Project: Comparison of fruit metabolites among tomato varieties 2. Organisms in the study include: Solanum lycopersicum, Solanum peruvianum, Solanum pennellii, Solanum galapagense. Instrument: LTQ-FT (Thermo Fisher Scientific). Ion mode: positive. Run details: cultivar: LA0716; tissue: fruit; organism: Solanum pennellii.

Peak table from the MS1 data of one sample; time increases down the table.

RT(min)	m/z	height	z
0.16	540.614	6.9e4	-
0.16	553.253	1.4e4	-
0.19	1217.553	3.3e4	-
0.27	235.182	1.7e5	-
0.27	311.997	1.0e5	-
0.27	267.953	4.2e4	-
0.47	311.002	5.4e4	-
0.47	1114.564	1.1e4	-
0.65	810.380	4.7e4	-
0.65	1217.558	2.5e4	1
0.72	265.954	5.6e4	-
0.85	311.997	1.6e5	1
0.87	811.918	7.6e4	-
0.87	265.954	6.6e4	-
0.90	1101.699	6.3e4	1
0.90	1123.684	3.8e4	-
0.90	236.184	3.7e4	-
0.90	1218.556	2.4e4	-
0.93	415.449	1.4e4	-
1.05	1115.562	1.1e4	-
1.08	265.954	5.5e4	-
1.08	309.005	4.4e4	-
1.08	312.999	1.7e4	-
1.28	311.002	6.7e4	-
1.31	1101.705	9.6e4	1
1.31	265.954	8.4e4	-
1.31	267.951	8.1e4	-
1.31	818.417	6.8e4	-
1.31	553.263	5.0e4	-
1.31	810.936	4.2e4	-
1.31	570.327	4.0e4	-
1.31	1217.561	3.8e4	-
1.31	269.948	2.5e4	-
1.31	415.198	2.3e4	-
1.31	607.266	2.0e4	-
1.31	1114.559	1.9e4	2
1.31	380.033	1.7e4	-
1.31	1361.268	1.5e4	2
1.31	1119.733	1.4e4	-
1.31	625.280	1.3e4	-
1.33	540.613	3.6e4	3
1.33	235.183	2.4e4	-
1.33	311.992	2.2e4	-
1.33	811.904	1.9e4	-
1.33	611.277	1.5e4	-
1.36	311.996	1.2e5	1
1.36	378.036	6.0e4	-
1.49	1114.555	1.4e4	-
1.51	810.377	4.0e4	-
1.54	265.954	4.8e4	-
1.56	553.604	3.2e4	-
1.56	610.303	2.1e4	-
1.62	811.904	1.3e4	-
1.72	265.954	5.8e4	-
1.72	1103.710	1.9e4	-
1.72	415.450	1.3e4	-
1.74	267.951	5.5e4	-
1.77	308.004	3.1e4	-
1.85	265.954	5.1e4	-
1.87	380.034	1.5e4	-
1.90	376.043	4.9e4	-
1.98	1217.576	1.9e4	-
2.06	380.033	1.3e4	-
2.06	1119.732	1.3e4	-
2.13	311.995	1.4e5	-
2.13	1114.559	1.2e4	2
2.16	1217.560	2.9e4	1
2.16	1361.267	1.7e4	-
2.21	267.952	4.9e4	-
2.21	834.915	1.6e4	-
2.26	376.039	5.4e4	-
2.26	269.948	1.7e4	-
2.26	379.040	1.1e4	-
2.29	1101.700	6.9e4	-
2.34	267.952	4.5e4	-
2.37	811.931	1.0e5	-
2.37	378.038	5.4e4	-
2.42	812.432	2.4e4	-
2.45	311.002	4.7e4	-
2.51	1101.714	4.8e4	-
2.56	1217.576	2.1e4	-
2.56	811.389	1.2e4	-
2.59	309.006	4.7e4	-
2.59	610.263	1.4e4	-
2.70	265.954	5.6e4	-
2.70	553.598	2.6e4	-
2.72	267.950	4.0e4	-
2.72	1140.660	1.4e4	-
2.78	1118.723	1.8e4	-
2.83	1124.686	2.6e4	-
2.89	553.602	3.6e4	-
2.91	579.271	1.3e4	-
2.94	267.951	6.8e4	-
2.94	376.039	5.2e4	1
2.94	380.033	1.9e4	-
2.97	308.005	2.1e4	-
3.05	1118.734	1.7e4	-
3.05	1103.711	1.6e4	-
3.10	376.037	5.0e4	1
3.10	1217.556	3.2e4	1
